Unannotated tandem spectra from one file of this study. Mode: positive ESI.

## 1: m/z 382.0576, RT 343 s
{84.0431 6 | 99.9858 5 | 110.0698 19 | 120.0790 6 | 176.0134 9 | 186.9636 5 | 201.0318 5 | 215.0816 5 | 219.9987 5 | 225.9743 6 | 226.1007 7 | 230.0229 5 | 241.0289 17 | 246.0202 28 | 261.0819 8 | 274.0136 6 | 276.0261 5 | 280.0250 18 | 292.0257 100 | 298.1433 9 | 304.0186 6 | 364.0435 14}

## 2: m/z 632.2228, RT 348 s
{173.0462 7 | 174.0342 3 | 188.0648 5 | 230.0779 3 | 305.0839 41 | 306.0847 3 | 314.0950 2 | 339.1036 2 | 350.1201 100 | 351.1244 14 | 429.1095 3 | 470.1471 3}

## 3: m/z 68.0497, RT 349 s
{40.0204 38 | 41.0402 100 | 51.9406 31 | 68.0495 83}

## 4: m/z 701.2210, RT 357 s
{245.0842 2 | 275.9796 3 | 360.1122 11 | 402.0083 3 | 409.0695 3 | 466.2238 6 | 488.2092 100 | 489.2134 16 | 701.2224 2}

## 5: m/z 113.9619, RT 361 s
{41.0389 3 | 42.0352 3 | 43.0549 6 | 44.0507 17 | 55.9346 2 | 56.0501 10 | 58.0303 5 | 72.0454 3 | 72.9376 100}

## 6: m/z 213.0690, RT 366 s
{59.0499 8 | 67.0421 9 | 72.0815 4 | 73.0115 11 | 74.0065 14 | 100.0228 100 | 112.9208 8 | 128.1404 8 | 130.0669 5 | 131.0689 9 | 134.0604 13 | 136.0498 4 | 140.1075 12 | 143.0850 5 | 144.0301 14 | 150.0939 6 | 167.0794 5 | 172.0263 11 | 172.0935 3 | 176.9596 4 | 180.9563 7 | 195.0616 6}

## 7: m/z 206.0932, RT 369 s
{43.0187 7 | 56.0510 11 | 67.9356 8 | 70.0299 21 | 82.0545 28 | 83.0611 30 | 88.0399 24 | 93.0452 31 | 94.0293 11 | 94.0520 9 | 95.0610 8 | 98.0411 8 | 105.0678 10 | 110.0718 100 | 132.0816 33 | 142.0632 10 | 159.0658 7 | 159.0926 59 | 159.9812 8 | 160.0930 13 | 169.0764 13 | 185.0678 10}

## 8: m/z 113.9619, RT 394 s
{42.0350 4 | 44.0505 55 | 52.0187 3 | 55.0541 3 | 55.9349 3 | 56.0500 21 | 57.9350 4 | 58.0271 2 | 65.9415 6 | 67.0405 3 | 67.9810 6 | 68.9436 3 | 69.9967 3 | 71.9287 2 | 72.0445 3 | 72.9378 100 | 77.0380 5 | 97.0259 3}

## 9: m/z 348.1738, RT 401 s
{86.0985 100 | 88.0391 58 | 96.0414 22 | 110.0730 36 | 136.0609 45 | 148.0764 19 | 158.0890 31 | 170.0025 20 | 171.0427 29 | 173.1251 42 | 175.1175 60 | 200.0068 19 | 200.1510 31 | 201.1247 48 | 203.0822 18 | 212.1313 29 | 218.0027 19 | 220.1381 29 | 241.0519 31 | 261.1419 25 | 289.1306 25 | 337.7049 40}

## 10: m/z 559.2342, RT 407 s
{69.0335 16 | 110.0725 28 | 157.0579 19 | 159.0887 27 | 166.0743 19 | 168.0933 18 | 171.0593 13 | 232.0232 18 | 246.0808 13 | 286.1005 16 | 296.1480 21 | 316.1255 13 | 317.0970 13 | 324.1372 42 | 325.1481 28 | 345.1757 25 | 429.7979 23 | 435.1669 23 | 454.1915 31 | 541.2186 14 | 543.7814 15 | 559.2291 100}

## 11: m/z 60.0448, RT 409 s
{42.0346 12 | 43.0186 24 | 44.0127 4 | 44.0509 100 | 45.0579 27 | 60.0444 15}

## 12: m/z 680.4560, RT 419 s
{92.0549 8 | 188.0696 11 | 205.0954 53 | 227.0758 10 | 243.0407 5 | 249.0618 3 | 277.1420 7 | 294.1323 3 | 387.2900 3 | 431.9926 9 | 432.1967 4 | 459.1797 5 | 468.1015 3 | 475.1289 5 | 476.1283 7 | 477.0825 5 | 568.3745 6 | 570.1500 5 | 607.2794 3 | 620.1454 4 | 636.2319 5 | 680.4540 100}

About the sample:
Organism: Homo sapiens
MS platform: 6545 Q-TOF LC/MS
Project: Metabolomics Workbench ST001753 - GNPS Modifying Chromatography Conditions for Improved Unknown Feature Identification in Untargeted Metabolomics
